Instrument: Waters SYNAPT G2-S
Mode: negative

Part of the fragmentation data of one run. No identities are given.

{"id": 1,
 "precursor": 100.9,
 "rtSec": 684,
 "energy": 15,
 "peakList": {"83.9": 100, "84.9": 91, "100.9": 44}}

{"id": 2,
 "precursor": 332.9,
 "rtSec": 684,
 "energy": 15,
 "peakList": {"59.6": 21, "113.0": 70, "113.0": 100, "114.0": 20, "133.0": 24, "165.0": 18, "165.0": 35, "167.0": 42, "180.0": 23, "182.0": 81, "210.9": 16, "227.2": 16, "233.1": 19, "253.0": 20, "256.3": 69, "265.1": 30, "314.0": 28, "318.2": 27}}

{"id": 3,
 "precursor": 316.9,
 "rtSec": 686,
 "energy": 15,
 "peakList": {"57.2": 30, "58.7": 34, "71.0": 31, "77.7": 30, "77.7": 45, "93.8": 39, "94.1": 43, "97.6": 27, "101.6": 31, "105.3": 30, "108.4": 30, "113.0": 100, "117.0": 53, "127.1": 34, "136.4": 31, "150.2": 56, "154.9": 72, "162.3": 27, "237.9": 28, "253.5": 31, "263.2": 31, "268.4": 40, "270.9": 28, "278.8": 47, "280.8": 27, "294.0": 48, "297.3": 31, "302.6": 47}}

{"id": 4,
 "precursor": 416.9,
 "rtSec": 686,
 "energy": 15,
 "peakList": {"52.6": 7, "100.9": 26, "113.0": 43, "124.5": 11, "125.1": 7, "125.4": 11, "153.0": 16, "181.6": 9, "192.8": 9, "206.9": 21, "229.2": 10, "230.0": 10, "249.0": 12, "263.6": 10, "267.0": 7, "278.1": 7, "281.2": 100, "281.3": 42, "281.8": 17, "282.8": 14, "325.2": 13, "333.1": 9, "340.0": 7, "417.2": 10}}

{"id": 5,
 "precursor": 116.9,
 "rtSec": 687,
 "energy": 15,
 "peakList": {"99.9": 92, "104.8": 100, "105.2": 38, "116.9": 50, "116.9": 60}}

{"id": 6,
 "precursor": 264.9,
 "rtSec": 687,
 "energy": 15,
 "peakList": {"78.2": 12, "81.0": 18, "97.0": 38, "99.9": 20, "127.0": 9, "139.0": 10, "163.0": 10, "164.6": 8, "183.0": 8, "192.1": 8, "208.0": 8, "258.7": 10, "260.8": 14, "264.8": 8, "265.1": 100}}

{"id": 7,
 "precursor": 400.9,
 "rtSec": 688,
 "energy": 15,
 "peakList": {"79.0": 61, "100.9": 63, "113.0": 100, "116.9": 42, "144.9": 40, "206.9": 18, "233.1": 21, "265.1": 25, "303.0": 20, "321.0": 51, "357.2": 14, "364.2": 24, "368.9": 16, "401.0": 15}}

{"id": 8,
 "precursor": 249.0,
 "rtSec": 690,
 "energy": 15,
 "peakList": {"50.0": 29, "51.2": 32, "57.3": 82, "63.1": 37, "71.5": 43, "81.9": 35, "90.0": 32, "107.0": 36, "108.8": 34, "118.2": 100, "118.5": 41, "128.8": 27, "129.3": 31, "139.3": 35, "142.4": 69, "159.6": 28, "163.1": 30, "171.1": 37, "183.5": 28, "200.1": 58, "212.0": 60, "215.1": 28, "231.7": 43, "233.3": 31, "233.3": 48, "238.4": 42, "239.6": 43, "243.3": 46}}

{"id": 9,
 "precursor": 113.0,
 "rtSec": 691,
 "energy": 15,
 "peakList": {"105.8": 100}}

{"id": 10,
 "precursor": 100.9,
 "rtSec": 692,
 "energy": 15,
 "peakList": {"53.0": 22, "73.7": 24, "83.9": 100, "84.9": 15, "94.5": 35, "100.9": 38, "100.9": 23}}

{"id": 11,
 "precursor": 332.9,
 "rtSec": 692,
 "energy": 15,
 "peakList": {"113.0": 41, "116.9": 44, "118.9": 46, "123.2": 36, "177.0": 58, "177.1": 100, "192.0": 98, "197.1": 32, "209.0": 48, "225.2": 52, "234.0": 44, "265.1": 96, "267.2": 62, "271.4": 34, "296.8": 34, "314.0": 46}}

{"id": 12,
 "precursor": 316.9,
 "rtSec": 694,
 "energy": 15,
 "peakList": {"51.7": 38, "55.2": 39, "58.9": 55, "79.4": 100, "80.0": 35, "81.9": 33, "85.0": 55, "89.3": 69, "100.3": 31, "109.3": 36, "112.6": 47, "119.0": 30, "119.2": 29, "145.5": 54, "151.8": 58, "168.9": 57, "170.6": 38, "181.7": 48, "194.5": 44, "202.6": 36, "205.5": 31, "233.2": 28, "234.8": 35, "241.0": 42, "251.1": 30, "284.8": 49, "293.1": 44, "299.6": 58}}

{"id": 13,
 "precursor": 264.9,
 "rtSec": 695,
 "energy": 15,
 "peakList": {"97.0": 36, "113.0": 74, "116.9": 32, "135.0": 100, "165.1": 46, "165.3": 96, "167.7": 30, "183.0": 30, "196.0": 32, "198.7": 60, "199.8": 40, "201.8": 50, "238.4": 38, "244.8": 54, "246.0": 40, "265.1": 82}}

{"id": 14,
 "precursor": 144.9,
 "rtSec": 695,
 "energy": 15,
 "peakList": {"53.9": 17, "100.9": 100, "101.9": 23, "119.5": 15}}

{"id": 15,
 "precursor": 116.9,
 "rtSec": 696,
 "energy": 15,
 "peakList": {"99.9": 100, "116.9": 28}}

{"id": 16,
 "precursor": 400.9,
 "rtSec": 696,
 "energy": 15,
 "peakList": {"100.9": 47, "109.0": 53, "113.0": 57, "114.0": 80, "116.9": 53, "148.4": 57, "165.0": 73, "181.0": 100, "195.1": 63, "200.0": 63, "289.2": 67, "291.1": 60, "333.8": 53}}

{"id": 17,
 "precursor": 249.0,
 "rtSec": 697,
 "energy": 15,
 "peakList": {"50.9": 30, "67.4": 32, "68.9": 23, "71.6": 100, "81.3": 35, "82.8": 50, "85.3": 35, "87.6": 37, "88.7": 54, "88.7": 34, "89.9": 30, "94.4": 38, "121.8": 41, "124.9": 54, "125.9": 27, "129.5": 39, "136.0": 44, "138.1": 35, "144.8": 76, "144.9": 22, "145.9": 36, "151.8": 31, "181.2": 43, "191.9": 34, "194.1": 32, "207.7": 30, "215.3": 37, "215.5": 41}}

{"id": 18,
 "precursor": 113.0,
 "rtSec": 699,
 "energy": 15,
 "peakList": {"68.2": 61, "99.9": 100}}

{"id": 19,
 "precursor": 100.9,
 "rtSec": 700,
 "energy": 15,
 "peakList": {"57.4": 20, "71.6": 67, "73.7": 67, "77.1": 42, "77.7": 76, "83.9": 100, "85.9": 30, "101.1": 22}}

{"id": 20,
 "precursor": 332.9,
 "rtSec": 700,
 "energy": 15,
 "peakList": {"53.4": 58, "55.1": 52, "113.0": 54, "157.9": 28, "179.0": 28, "183.0": 37, "191.1": 33, "205.5": 100, "216.0": 48, "224.0": 39, "227.2": 72, "235.0": 39, "236.2": 87, "261.2": 21, "265.0": 22, "266.1": 31, "267.0": 40, "294.0": 34, "313.3": 22, "333.2": 42}}

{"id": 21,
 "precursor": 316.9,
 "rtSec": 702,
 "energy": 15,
 "peakList": {"50.5": 67, "54.0": 68, "59.4": 71, "60.0": 51, "61.1": 74, "72.8": 100, "78.5": 55, "95.9": 54, "97.5": 54, "120.3": 49, "121.0": 51, "123.3": 73, "125.9": 47, "134.7": 79, "142.4": 98, "159.0": 46, "172.0": 50, "176.2": 60, "177.1": 49, "181.0": 69, "183.7": 66, "208.4": 51, "212.7": 69, "232.9": 57, "237.6": 44, "250.3": 74, "267.0": 69, "280.9": 46}}

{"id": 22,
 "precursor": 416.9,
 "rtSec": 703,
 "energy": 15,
 "peakList": {"79.0": 21, "83.1": 10, "89.2": 25, "101.0": 9, "101.2": 8, "113.0": 90, "113.2": 8, "114.0": 16, "128.0": 13, "153.0": 22, "157.0": 12, "169.1": 15, "181.0": 33, "210.9": 10, "213.0": 9, "229.0": 7, "237.1": 12, "281.2": 100, "281.7": 21, "282.2": 62, "282.3": 13, "284.3": 10, "285.7": 10, "290.1": 10, "315.2": 14, "352.2": 8, "352.9": 10, "415.0": 10}}

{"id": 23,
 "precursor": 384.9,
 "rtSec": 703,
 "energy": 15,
 "peakList": {"66.0": 45, "100.9": 31, "113.0": 79, "113.3": 53, "114.5": 20, "137.4": 20, "145.9": 48, "168.0": 83, "171.0": 23, "227.1": 25, "241.0": 39, "270.1": 92, "285.8": 24, "294.6": 20, "339.2": 100, "339.3": 49}}

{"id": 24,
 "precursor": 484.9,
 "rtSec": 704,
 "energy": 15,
 "peakList": {"60.4": 4, "100.9": 7, "101.9": 6, "113.0": 100, "113.2": 9, "114.0": 7, "137.0": 7, "159.0": 7, "181.0": 8, "196.0": 10, "206.9": 8, "210.9": 5, "221.1": 6, "249.0": 12, "251.0": 4, "266.0": 13, "280.2": 9, "280.6": 6, "281.2": 20, "282.3": 4, "392.9": 16, "417.0": 7, "485.1": 5}}

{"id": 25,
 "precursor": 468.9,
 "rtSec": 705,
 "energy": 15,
 "peakList": {"70.9": 4, "113.0": 100, "146.4": 7, "181.0": 5, "185.0": 4, "198.0": 4, "203.0": 5, "207.0": 5, "243.1": 7, "249.0": 5, "318.0": 9, "404.3": 7, "442.2": 6, "454.0": 5, "469.3": 4}}

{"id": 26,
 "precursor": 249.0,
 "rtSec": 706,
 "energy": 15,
 "peakList": {"51.3": 64, "58.0": 47, "58.2": 54, "59.7": 60, "78.4": 97, "86.6": 50, "92.2": 100, "94.7": 53, "102.6": 64, "104.3": 71, "106.3": 91, "110.0": 51, "113.0": 96, "118.5": 62, "125.6": 69, "125.9": 49, "125.9": 58, "126.2": 65, "155.0": 74, "169.1": 49, "174.8": 56, "175.8": 51, "178.9": 49, "180.6": 78, "211.6": 67, "217.3": 60, "222.0": 54, "240.1": 55}}

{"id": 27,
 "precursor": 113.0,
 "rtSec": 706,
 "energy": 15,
 "peakList": {"56.4": 94, "86.3": 100, "99.9": 95}}

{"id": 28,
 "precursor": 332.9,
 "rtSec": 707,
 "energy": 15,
 "peakList": {"113.0": 100, "113.3": 12, "116.9": 27, "146.4": 13, "148.0": 32, "149.5": 14, "161.7": 18, "170.0": 12, "173.0": 73, "181.0": 17, "182.0": 12, "198.1": 25, "216.0": 59, "219.1": 29, "288.2": 14, "296.2": 21, "302.4": 38, "314.0": 14, "324.1": 46}}

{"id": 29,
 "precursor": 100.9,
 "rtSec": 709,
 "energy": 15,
 "peakList": {"67.1": 59, "83.9": 28, "85.3": 35, "85.6": 28, "100.9": 74, "100.9": 100}}

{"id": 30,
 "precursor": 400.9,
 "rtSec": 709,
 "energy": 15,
 "peakList": {"99.3": 9, "113.0": 100, "116.9": 20, "129.1": 17, "131.0": 39, "163.9": 15, "225.1": 9, "233.0": 10, "234.2": 38, "329.3": 11, "352.0": 27, "358.1": 23, "383.1": 23}}

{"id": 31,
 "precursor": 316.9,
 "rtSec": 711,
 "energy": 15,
 "peakList": {"55.9": 41, "58.0": 45, "63.6": 29, "83.2": 31, "87.9": 37, "95.7": 30, "112.5": 34, "112.7": 100, "113.0": 74, "119.3": 26, "126.3": 70, "138.6": 35, "150.4": 26, "157.6": 27, "163.3": 39, "164.7": 27, "166.8": 24, "171.4": 26, "193.2": 24, "209.0": 24, "239.5": 27, "242.2": 24, "246.5": 29, "252.5": 29, "266.8": 26, "284.7": 29, "290.8": 26, "309.2": 28}}

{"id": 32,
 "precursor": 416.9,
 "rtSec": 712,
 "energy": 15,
 "peakList": {"69.9": 9, "71.2": 7, "91.1": 9, "100.9": 10, "104.2": 25, "113.0": 97, "113.0": 14, "113.2": 19, "115.0": 7, "142.0": 12, "167.0": 15, "196.0": 18, "218.1": 9, "262.1": 13, "264.9": 12, "267.7": 13, "281.2": 15, "281.2": 100, "282.2": 9, "283.3": 12, "333.2": 13, "348.2": 11}}

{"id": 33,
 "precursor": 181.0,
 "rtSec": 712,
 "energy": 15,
 "peakList": {"83.0": 86, "138.0": 71, "159.2": 100}}

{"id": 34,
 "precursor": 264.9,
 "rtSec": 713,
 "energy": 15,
 "peakList": {"51.4": 26, "91.2": 20, "91.2": 17, "99.9": 33, "113.0": 22, "141.6": 15, "164.0": 26, "167.0": 27, "167.0": 13, "180.1": 16, "183.0": 14, "194.1": 29, "199.8": 19, "210.1": 15, "223.1": 15, "223.1": 12, "238.1": 12, "265.1": 12, "265.1": 100}}

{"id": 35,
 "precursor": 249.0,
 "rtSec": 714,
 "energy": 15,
 "peakList": {"55.2": 74, "56.4": 52, "61.5": 65, "63.1": 85, "68.7": 70, "68.9": 62, "74.4": 77, "75.6": 48, "76.1": 100, "102.0": 63, "120.8": 56, "123.0": 63, "127.0": 46, "128.7": 51, "132.2": 47, "132.2": 42, "137.8": 49, "141.8": 57, "142.3": 77, "149.0": 54, "155.1": 60, "193.3": 46, "197.8": 40, "201.1": 41, "202.7": 54, "209.3": 59, "211.9": 44, "224.7": 57}}

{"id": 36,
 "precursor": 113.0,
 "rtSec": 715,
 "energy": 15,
 "peakList": {"55.1": 61, "63.0": 34, "77.5": 37, "97.9": 100, "99.9": 34}}

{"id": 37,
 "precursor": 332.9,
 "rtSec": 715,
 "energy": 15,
 "peakList": {"85.5": 22, "91.0": 31, "101.9": 19, "113.0": 46, "113.0": 100, "113.1": 48, "116.9": 45, "117.0": 48, "143.9": 29, "169.1": 32, "173.0": 40, "197.0": 38, "200.0": 45, "207.9": 25, "210.1": 25, "224.0": 34, "233.7": 24, "253.0": 60, "259.2": 29, "265.0": 80, "313.0": 29, "324.0": 26, "333.2": 75, "333.3": 21}}

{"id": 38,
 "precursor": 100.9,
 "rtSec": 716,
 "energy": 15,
 "peakList": {"99.9": 100, "100.9": 14, "100.9": 24}}

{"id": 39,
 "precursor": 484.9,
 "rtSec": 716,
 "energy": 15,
 "peakList": {"97.0": 8, "100.9": 6, "110.0": 5, "111.0": 11, "113.0": 100, "114.0": 10, "138.9": 7, "181.0": 14, "181.0": 4, "182.0": 5, "189.8": 7, "192.9": 5, "212.9": 10, "218.9": 5, "234.9": 6, "247.0": 7, "249.0": 20, "277.0": 7, "277.1": 7, "281.3": 13, "336.9": 4, "361.1": 5, "361.7": 8, "417.2": 5, "485.1": 5}}

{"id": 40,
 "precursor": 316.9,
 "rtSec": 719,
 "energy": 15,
 "peakList": {"53.7": 30, "58.7": 30, "66.5": 45, "66.7": 31, "70.5": 36, "71.0": 27, "72.1": 40, "78.9": 36, "89.0": 46, "93.7": 34, "94.0": 25, "117.1": 27, "137.6": 44, "149.7": 100, "167.8": 32, "179.6": 60, "183.5": 46, "193.5": 31, "197.0": 32, "197.8": 30, "202.4": 71, "215.4": 31, "249.5": 29, "254.7": 43, "255.0": 40, "269.9": 26, "273.8": 39, "307.6": 41}}

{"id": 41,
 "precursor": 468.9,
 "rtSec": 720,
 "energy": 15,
 "peakList": {"100.9": 14, "113.0": 100, "113.1": 7, "146.6": 11, "181.0": 6, "185.0": 11, "191.0": 7, "206.9": 9, "243.2": 19, "249.0": 15, "272.9": 16, "273.7": 10, "285.0": 26, "332.3": 11, "355.2": 7, "383.0": 5, "400.2": 17}}

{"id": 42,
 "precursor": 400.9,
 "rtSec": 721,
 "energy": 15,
 "peakList": {"113.0": 100, "113.7": 9, "114.0": 11, "169.0": 25, "213.5": 8, "219.0": 9, "274.9": 8, "293.1": 7, "328.0": 20, "344.2": 10, "368.1": 16}}

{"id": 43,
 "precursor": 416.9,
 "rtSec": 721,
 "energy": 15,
 "peakList": {"83.9": 23, "100.9": 14, "101.9": 24, "113.0": 100, "120.1": 15, "144.9": 27, "162.0": 13, "168.0": 13, "210.0": 33, "218.7": 28, "228.0": 18, "237.3": 21, "250.1": 21, "256.6": 16, "262.0": 18, "281.2": 77, "281.2": 96, "282.0": 20, "283.1": 30, "283.3": 29, "285.0": 23, "320.1": 16, "353.1": 14, "353.6": 29, "362.2": 20, "374.2": 16, "417.2": 39, "417.2": 38}}

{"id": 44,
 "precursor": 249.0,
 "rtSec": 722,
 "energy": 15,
 "peakList": {"55.8": 47, "59.9": 66, "74.4": 46, "75.7": 68, "82.4": 57, "84.8": 53, "87.3": 55, "94.6": 66, "100.9": 50, "115.4": 47, "118.5": 84, "118.5": 100, "127.2": 65, "144.9": 80, "145.3": 49, "148.1": 46, "149.5": 65, "151.1": 66, "152.3": 76, "153.8": 61, "161.0": 65, "165.3": 84, "189.1": 53, "195.0": 54, "203.6": 64, "205.0": 45, "214.1": 55, "249.1": 70}}

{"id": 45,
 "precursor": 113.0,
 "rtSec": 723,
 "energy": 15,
 "peakList": {"63.3": 26, "79.2": 26, "90.5": 23, "96.4": 32, "99.9": 100}}

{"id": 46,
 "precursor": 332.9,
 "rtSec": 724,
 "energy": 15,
 "peakList": {"62.0": 27, "116.9": 26, "143.6": 49, "146.1": 27, "190.7": 72, "213.4": 19, "227.3": 50, "229.1": 32, "234.0": 45, "234.8": 25, "234.8": 25, "235.0": 24, "235.0": 100, "235.0": 43, "235.1": 98, "235.1": 50, "235.3": 28, "235.4": 42, "235.4": 24, "235.4": 34, "253.0": 22, "254.1": 23, "264.9": 20, "289.1": 24, "293.1": 38, "293.8": 33, "309.0": 23, "315.5": 31}}

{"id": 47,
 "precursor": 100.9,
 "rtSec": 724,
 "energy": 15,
 "peakList": {"52.4": 20, "68.5": 15, "83.9": 34, "96.7": 16, "100.9": 100}}

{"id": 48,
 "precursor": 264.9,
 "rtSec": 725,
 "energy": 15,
 "peakList": {"82.5": 21, "99.9": 28, "117.0": 57, "166.0": 88, "166.9": 31, "177.0": 31, "179.0": 100, "183.0": 22, "199.9": 78, "206.3": 28, "208.9": 28, "219.0": 31, "220.9": 33, "222.1": 29, "223.2": 35, "251.9": 38, "259.4": 40}}

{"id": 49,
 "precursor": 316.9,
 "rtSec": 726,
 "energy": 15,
 "peakList": {"51.6": 34, "66.7": 50, "67.7": 59, "85.8": 38, "90.8": 36, "97.7": 41, "101.4": 42, "104.6": 41, "113.0": 100, "114.0": 36, "114.4": 41, "118.0": 37, "136.8": 36, "139.4": 62, "181.9": 56, "192.0": 68, "194.0": 48, "197.9": 48, "216.4": 36, "216.6": 33, "222.0": 35, "248.8": 41, "250.0": 39, "263.3": 43, "267.6": 40, "269.9": 39, "290.9": 43, "303.2": 89}}

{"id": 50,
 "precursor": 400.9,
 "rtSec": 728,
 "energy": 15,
 "peakList": {"59.7": 19, "113.0": 100, "136.1": 10, "180.5": 17, "181.4": 19, "193.3": 9, "197.0": 18, "201.1": 9, "203.4": 12, "234.1": 12, "249.0": 11, "250.0": 16, "262.0": 10, "265.1": 28, "284.0": 13}}

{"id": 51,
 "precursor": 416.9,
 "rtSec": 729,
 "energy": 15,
 "peakList": {"62.0": 18, "68.2": 5, "100.9": 23, "113.0": 26, "113.2": 7, "119.0": 6, "139.6": 9, "144.9": 10, "145.1": 5, "145.9": 8, "149.0": 7, "153.0": 16, "173.7": 10, "181.0": 6, "198.1": 4, "234.1": 6, "247.1": 9, "250.9": 4, "253.1": 6, "267.0": 6, "271.1": 12, "280.0": 20, "281.2": 100, "282.3": 22, "283.3": 18, "286.5": 5, "368.0": 9, "417.2": 12}}
